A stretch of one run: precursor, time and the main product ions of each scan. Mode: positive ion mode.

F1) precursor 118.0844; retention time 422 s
96.997	6.9
118.085	100.0

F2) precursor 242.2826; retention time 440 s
85.100	74.3
121.097	88.5
125.984	57.1
143.049	51.4
173.055	100.0
174.070	54.3
176.037	60.0
191.035	40.0
212.960	71.4
227.080	71.4
229.090	71.4

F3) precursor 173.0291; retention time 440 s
102.970	15.6
130.035	8.7
149.023	12.1
150.012	100.0
150.942	5.2
151.024	13.9
161.992	12.5
169.159	7.8

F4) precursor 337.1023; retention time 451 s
81.070	13.9
192.955	16.4
258.911	14.4
272.919	18.4
275.852	25.4
278.033	20.4
283.104	12.9
294.911	23.9
297.895	19.4
305.893	16.4
308.908	21.9
320.896	22.9
335.149	15.9
337.102	100.0

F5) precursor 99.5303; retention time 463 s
88.004	50.8
88.022	49.2
97.029	100.0

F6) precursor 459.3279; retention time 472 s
270.926	12.0
296.905	8.9
328.891	9.2
330.168	12.0
330.386	17.5
360.363	11.3
361.860	12.0
365.269	11.0
367.872	11.3
397.948	8.9
417.043	9.9
428.831	12.3
438.159	8.9
459.326	100.0

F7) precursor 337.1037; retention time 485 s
140.958	11.4
225.137	10.0
254.140	14.3
255.150	11.1
294.099	11.4
294.857	13.6
305.183	9.3
308.909	16.4
312.153	13.9
312.931	13.2
314.188	10.7
327.180	8.9
327.916	11.4
337.103	100.0

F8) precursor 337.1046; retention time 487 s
188.074	8.6
195.051	9.4
258.072	8.2
260.908	9.4
276.061	13.3
288.890	18.5
292.889	11.2
299.937	9.0
306.678	11.6
309.112	10.3
313.116	16.7
329.903	10.3
335.211	11.2
337.102	100.0

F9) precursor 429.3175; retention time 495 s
148.125	8.7
154.021	8.0
260.906	9.2
291.125	10.4
315.901	8.5
324.320	8.2
350.869	8.0
367.376	10.7
368.844	10.2
370.869	8.0
387.965	7.5
396.433	9.2
407.951	10.7
429.320	100.0

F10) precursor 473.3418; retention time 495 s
136.921	12.1
229.046	7.8
240.164	8.6
285.929	9.2
293.911	6.7
355.046	10.8
359.841	9.4
371.838	7.6
398.850	7.3
427.145	8.6
428.170	12.4
428.836	12.4
432.999	10.5
473.345	100.0

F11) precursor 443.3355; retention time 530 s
269.916	5.8
293.846	6.6
329.880	7.9
353.881	5.2
385.452	5.2
385.862	7.1
389.342	6.4
401.303	6.0
403.192	13.3
411.969	5.6
418.054	5.0
425.196	5.8
431.373	6.8
443.334	100.0

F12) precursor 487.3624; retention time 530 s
232.041	5.3
292.912	6.3
308.907	9.3
323.363	5.7
329.889	7.1
392.834	4.9
408.499	5.1
410.837	4.9
411.829	5.1
421.956	6.3
433.470	5.5
444.861	7.1
446.852	8.5
487.362	100.0

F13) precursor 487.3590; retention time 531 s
254.139	9.8
310.901	13.4
358.360	9.8
392.799	9.2
398.376	12.2
399.360	10.7
399.857	8.6
428.849	14.2
447.532	8.9
457.290	13.1
459.838	18.1
471.843	10.4
485.852	17.8
487.357	100.0

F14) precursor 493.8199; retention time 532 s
201.083	2.8
215.074	3.2
296.694	2.7
310.189	3.6
310.691	4.5
317.200	4.6
330.139	3.1
330.715	3.1
349.222	3.5
357.218	2.7
413.202	3.1
423.283	2.7
479.820	3.6
493.820	100.0

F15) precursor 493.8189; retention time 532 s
186.883	2.6
228.751	2.7
315.182	3.8
367.254	3.8
367.946	2.7
368.866	5.7
386.345	2.9
423.287	5.2
428.851	3.8
439.813	3.2
453.175	2.7
455.780	3.0
480.328	3.0
493.819	100.0

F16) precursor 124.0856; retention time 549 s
84.958	19.4
91.026	3.7
102.989	4.4
124.085	100.0

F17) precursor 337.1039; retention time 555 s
97.105	13.4
256.023	11.6
287.881	7.6
288.163	9.4
290.900	8.7
292.895	8.7
297.895	8.7
312.914	8.7
315.857	9.4
321.255	9.0
326.902	9.7
327.068	8.3
330.919	9.7
337.105	100.0

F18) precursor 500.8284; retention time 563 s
229.134	4.8
317.201	5.3
318.208	3.3
344.223	3.2
373.737	2.9
374.255	5.0
387.744	3.2
416.817	4.6
427.813	3.2
435.779	4.0
439.746	3.1
487.021	5.2
492.330	3.6
500.828	100.0

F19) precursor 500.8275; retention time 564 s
264.161	2.5
270.167	2.9
292.855	2.2
298.201	3.1
306.941	1.7
315.737	4.1
330.700	1.8
383.854	2.2
392.754	1.9
430.290	4.9
430.778	2.3
486.831	1.9
487.819	1.9
500.829	100.0

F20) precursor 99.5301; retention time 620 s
79.018	71.0
84.944	63.1
88.098	36.8
97.007	100.0
98.008	68.4

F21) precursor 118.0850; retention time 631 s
76.934	4.2
118.085	100.0

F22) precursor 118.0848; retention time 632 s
107.020	5.6
118.085	100.0

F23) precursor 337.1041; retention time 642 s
142.120	72.2
181.091	50.0
184.880	58.3
209.210	69.4
237.110	88.8
282.830	58.3
289.015	63.9
296.942	100.0
309.095	58.3
311.870	52.8
313.069	44.4
319.305	50.0
335.111	50.0
335.236	75.0

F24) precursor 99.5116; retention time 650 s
74.934	10.1
87.002	17.6
88.005	35.8
88.026	21.6
97.009	100.0

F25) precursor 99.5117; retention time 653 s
78.997	54.0
97.009	100.0
98.005	58.0

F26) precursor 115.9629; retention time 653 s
74.937	27.9
115.962	100.0

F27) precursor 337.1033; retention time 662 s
185.002	8.2
244.936	9.0
272.867	10.8
277.175	7.5
288.131	9.0
288.862	9.0
296.156	7.2
299.894	10.0
306.875	10.0
308.202	10.4
311.900	8.2
335.089	8.2
335.276	10.0
337.100	100.0

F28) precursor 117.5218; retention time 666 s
112.952	100.0

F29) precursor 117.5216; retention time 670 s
94.940	73.3
112.954	100.0

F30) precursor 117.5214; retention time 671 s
116.046	17.5
116.969	100.0
117.069	31.4
117.957	15.3
117.978	18.2

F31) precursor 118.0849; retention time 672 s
111.958	8.9
118.085	100.0

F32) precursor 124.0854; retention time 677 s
83.062	1.3
84.053	1.3
115.964	2.4
116.967	2.2
124.084	100.0

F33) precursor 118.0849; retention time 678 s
76.930	7.4
94.942	4.6
106.936	2.5
115.965	3.5
118.084	100.0

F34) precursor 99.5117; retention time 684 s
80.910	17.8
90.506	14.1
97.007	74.9
97.069	11.0
99.513	100.0

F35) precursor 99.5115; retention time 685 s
79.000	41.6
83.063	50.6
97.008	71.4
98.010	100.0

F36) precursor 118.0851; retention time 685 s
111.954	6.2
118.084	100.0

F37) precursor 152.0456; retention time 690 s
92.905	3.7
110.913	8.3
120.964	5.3
128.958	7.3
152.047	100.0

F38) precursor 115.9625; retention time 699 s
74.936	76.1
76.028	16.7
77.940	8.1
92.949	13.7
94.960	8.1
112.961	9.1
113.962	9.6
115.964	100.0

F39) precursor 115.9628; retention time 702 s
74.936	52.1
115.962	100.0

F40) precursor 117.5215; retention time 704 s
75.933	56.7
92.945	76.7
94.945	100.0

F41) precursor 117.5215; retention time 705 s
76.932	100.0

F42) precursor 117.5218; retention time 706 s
76.931	100.0
94.939	28.0
115.964	26.7

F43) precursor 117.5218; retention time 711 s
112.950	100.0

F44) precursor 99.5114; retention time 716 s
88.004	56.7
88.022	14.8
97.007	100.0

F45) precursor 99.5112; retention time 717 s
94.399	20.8
97.009	100.0
97.030	16.0
99.511	98.4

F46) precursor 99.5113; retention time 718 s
88.005	37.5
94.947	11.8
96.989	19.1
97.009	100.0
98.006	39.7

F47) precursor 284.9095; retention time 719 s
163.818	12.8
222.859	11.2
228.892	12.0
233.899	24.0
237.929	11.2
238.872	22.0
238.909	11.2
251.910	26.0
256.888	24.4
261.891	100.0
262.888	24.0
263.888	11.2
279.903	40.4
281.890	13.6

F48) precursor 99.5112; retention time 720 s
88.002	22.6
97.012	100.0
98.008	93.6

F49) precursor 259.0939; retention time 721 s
189.056	75.0
200.113	39.6
205.882	41.7
213.040	52.1
217.037	52.1
226.045	45.8
229.049	60.4
229.875	60.4
230.891	54.2
235.897	100.0
245.076	50.0
251.904	43.8
252.943	60.4
257.020	50.0

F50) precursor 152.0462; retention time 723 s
134.072	12.3
150.092	10.8
152.045	100.0

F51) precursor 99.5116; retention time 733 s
88.003	64.2
97.011	100.0

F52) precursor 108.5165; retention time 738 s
87.001	38.8
98.010	100.0
99.588	38.8
108.520	32.8

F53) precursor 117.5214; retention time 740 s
76.058	45.4
76.934	72.7
109.130	100.0

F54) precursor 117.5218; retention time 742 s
85.037	89.3
94.944	57.2
104.929	100.0
115.957	64.3

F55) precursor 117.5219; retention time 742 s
94.943	89.8
114.021	100.0

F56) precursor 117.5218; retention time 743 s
76.929	100.0
94.942	50.0

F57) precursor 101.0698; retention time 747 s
100.071	11.3
100.115	5.8
101.035	3.4
101.069	100.0

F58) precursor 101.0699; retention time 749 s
98.008	7.8
101.069	100.0

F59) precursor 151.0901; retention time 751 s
108.902	76.2
123.067	100.0
134.072	90.5

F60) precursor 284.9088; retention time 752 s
116.969	20.4
133.974	12.0
220.864	20.4
228.894	28.7
230.862	17.1
233.891	31.5
249.924	14.4
251.910	36.6
253.895	14.8
256.889	32.4
261.896	84.7
263.875	13.9
279.906	100.0
281.899	27.8

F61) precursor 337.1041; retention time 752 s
80.948	7.4
125.075	10.1
138.895	9.7
142.122	7.4
185.084	8.2
190.897	8.6
199.149	8.2
200.865	10.1
237.107	10.9
269.812	8.6
296.880	10.5
322.050	7.8
329.887	8.9
337.102	100.0

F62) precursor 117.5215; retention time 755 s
76.929	30.2
94.940	100.0
102.955	39.6
112.944	43.4

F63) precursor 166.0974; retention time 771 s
80.943	11.4
124.086	74.3
125.079	36.4
125.986	16.4
131.963	23.6
136.091	15.0
137.106	13.6
148.068	9.3
148.090	15.0
149.020	13.6
149.074	28.6
150.093	13.6
162.005	17.1
166.100	100.0

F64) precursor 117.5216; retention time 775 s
95.948	60.0
105.018	100.0

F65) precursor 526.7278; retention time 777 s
137.032	13.0
162.907	17.2
184.885	9.5
188.907	10.3
190.901	100.0
226.949	9.2
278.848	8.0
315.677	12.6
331.927	8.0
343.771	9.9
394.026	8.8
417.789	8.4
464.705	13.7
488.692	8.8

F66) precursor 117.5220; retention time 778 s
94.943	100.0

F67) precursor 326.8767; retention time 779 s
159.083	12.9
222.860	14.1
228.895	14.5
233.897	24.0
235.895	13.3
243.887	19.0
251.915	12.5
256.885	33.1
261.890	100.0
263.891	49.0
279.903	52.8
280.904	13.7
286.910	14.8
305.188	13.3

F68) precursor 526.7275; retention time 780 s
190.900	100.0
191.901	31.8
194.916	9.7
208.910	18.7
217.112	9.4
226.950	8.4
251.046	8.0
262.103	8.4
289.139	12.4
341.786	8.4
342.771	10.0
358.815	11.7
359.199	10.7
523.607	14.1

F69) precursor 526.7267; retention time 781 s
80.946	10.8
87.046	12.3
132.984	14.7
184.885	16.7
190.898	100.0
191.902	19.1
192.899	22.5
197.036	21.6
208.911	43.1
293.060	12.3
356.803	20.6
376.911	16.7
458.004	13.2
523.599	12.3

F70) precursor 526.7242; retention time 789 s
90.976	10.5
107.965	11.4
190.901	100.0
192.898	11.0
224.972	9.6
231.922	12.3
235.898	9.6
255.219	11.0
258.870	11.0
380.391	12.8
384.732	10.0
416.826	12.8
465.760	12.3
484.990	11.4

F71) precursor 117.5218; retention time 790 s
75.054	100.0
92.942	42.3
94.943	21.2
106.013	36.5

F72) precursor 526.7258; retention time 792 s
180.906	5.1
188.914	5.3
190.900	100.0
208.917	13.4
226.953	4.7
253.265	6.0
284.817	10.4
286.802	5.7
331.404	7.0
359.870	5.5
434.803	5.9
494.260	5.3
508.934	5.5
514.751	4.7

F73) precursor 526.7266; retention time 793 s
80.945	12.4
162.905	7.8
190.900	100.0
191.906	18.8
208.911	35.3
226.954	19.1
240.922	6.6
268.141	7.2
275.112	7.2
288.873	9.2
318.780	6.4
356.822	6.9
358.814	11.0
362.807	8.1

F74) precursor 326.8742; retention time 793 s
90.976	30.8
158.965	28.2
215.891	26.4
220.864	20.3
233.896	18.9
242.895	15.9
244.841	16.7
256.889	24.7
261.892	100.0
263.892	24.2
279.906	61.7
281.901	21.6
285.907	17.6
286.906	22.0

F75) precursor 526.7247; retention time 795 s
80.949	7.0
163.913	7.0
178.053	7.9
190.900	100.0
208.891	13.2
208.912	16.7
209.909	11.1
230.873	7.6
231.921	7.6
333.851	11.1
375.020	7.3
430.992	7.3
486.958	7.6
487.687	8.8

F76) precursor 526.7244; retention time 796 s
138.911	8.5
188.904	9.8
190.900	100.0
191.900	11.1
192.856	7.1
192.902	15.6
208.912	34.4
209.919	7.9
244.174	6.9
312.858	9.3
422.724	7.9
466.797	7.1
478.766	7.9
524.559	7.9

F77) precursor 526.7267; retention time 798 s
106.068	9.7
135.017	10.0
155.995	7.6
162.910	11.2
177.092	10.0
190.835	10.0
190.900	100.0
191.897	13.3
208.908	14.2
263.899	9.7
361.980	8.2
371.073	8.8
482.955	7.9
523.597	13.0

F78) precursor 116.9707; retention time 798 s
74.937	32.5
92.946	48.5
100.041	14.4
102.938	5.7
116.969	100.0

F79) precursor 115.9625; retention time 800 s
76.932	11.9
91.964	5.7
92.948	8.5
115.963	100.0

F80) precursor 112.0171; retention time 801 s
78.998	6.1
84.046	5.5
88.003	38.3
89.001	17.0
97.009	100.0
98.009	27.3
98.997	5.7
100.007	5.5
106.013	55.1
106.045	5.9
107.013	21.8
107.027	10.4
109.020	36.4
110.017	24.4

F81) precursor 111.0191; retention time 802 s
79.998	4.8
83.998	8.4
88.002	24.0
89.000	10.6
96.854	7.8
97.009	93.8
97.119	6.0
98.005	13.4
100.013	8.6
101.009	8.0
106.013	100.0
107.012	12.1
109.019	5.8
111.019	11.2

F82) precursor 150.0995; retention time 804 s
80.947	6.2
82.944	12.4
94.899	14.7
108.061	8.4
109.073	10.2
110.069	8.4
111.080	11.1
121.889	15.6
131.066	9.8
135.065	14.2
150.101	100.0

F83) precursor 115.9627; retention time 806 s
74.936	30.4
115.961	100.0

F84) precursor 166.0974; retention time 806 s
82.942	12.8
111.052	5.4
124.070	24.1
124.088	42.4
125.070	32.0
132.962	13.8
148.086	11.3
148.114	14.3
166.098	100.0

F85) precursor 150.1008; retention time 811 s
80.947	39.0
110.068	14.7
121.963	9.0
124.082	18.6
132.932	14.7
134.080	19.2
135.052	9.0
140.963	18.6
150.098	100.0

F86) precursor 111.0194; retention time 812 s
88.003	34.9
89.000	7.7
92.901	7.7
97.009	100.0
98.006	23.9
100.084	8.0
106.015	43.4
107.014	17.3
109.017	7.7
111.023	8.4

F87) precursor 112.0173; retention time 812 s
78.999	5.8
88.003	22.8
89.001	19.6
97.009	100.0
98.005	35.7
99.005	6.7
100.008	6.2
101.009	7.7
102.954	12.7
106.014	77.8
107.012	32.9
109.018	14.3
110.014	4.8
112.018	12.5

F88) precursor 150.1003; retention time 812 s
80.935	5.5
80.946	12.2
82.947	16.0
108.052	8.4
122.081	16.4
123.091	8.0
123.875	5.5
124.069	9.2
133.928	17.6
134.064	13.4
138.028	17.2
150.098	100.0

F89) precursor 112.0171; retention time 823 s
78.999	14.6
79.994	6.6
88.004	47.8
88.030	6.6
88.099	8.2
89.002	8.2
97.008	100.0
98.007	19.3
99.011	8.0
101.004	4.7
106.013	64.8
107.015	7.6
108.014	5.3
109.019	12.7

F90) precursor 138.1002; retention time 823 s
80.947	14.6
110.071	10.4
116.971	18.6
119.060	12.5
120.043	5.2
122.008	4.6
123.081	10.7
138.099	100.0

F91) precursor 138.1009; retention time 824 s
78.932	11.0
79.019	10.7
80.946	7.1
94.055	8.5
95.056	11.0
96.081	10.0
98.071	6.4
116.970	8.2
118.959	6.8
135.055	11.0
138.099	100.0

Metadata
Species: Citrus sinensis
Mass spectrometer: maXis 4G
Preparation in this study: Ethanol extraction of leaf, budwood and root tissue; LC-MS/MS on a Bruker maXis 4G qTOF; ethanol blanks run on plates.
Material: Roots
Strain: Valencia scion
Disease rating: 5
Setting: orchard grove
Genotype: rootstock Swingle
Extract: ethanol
Project: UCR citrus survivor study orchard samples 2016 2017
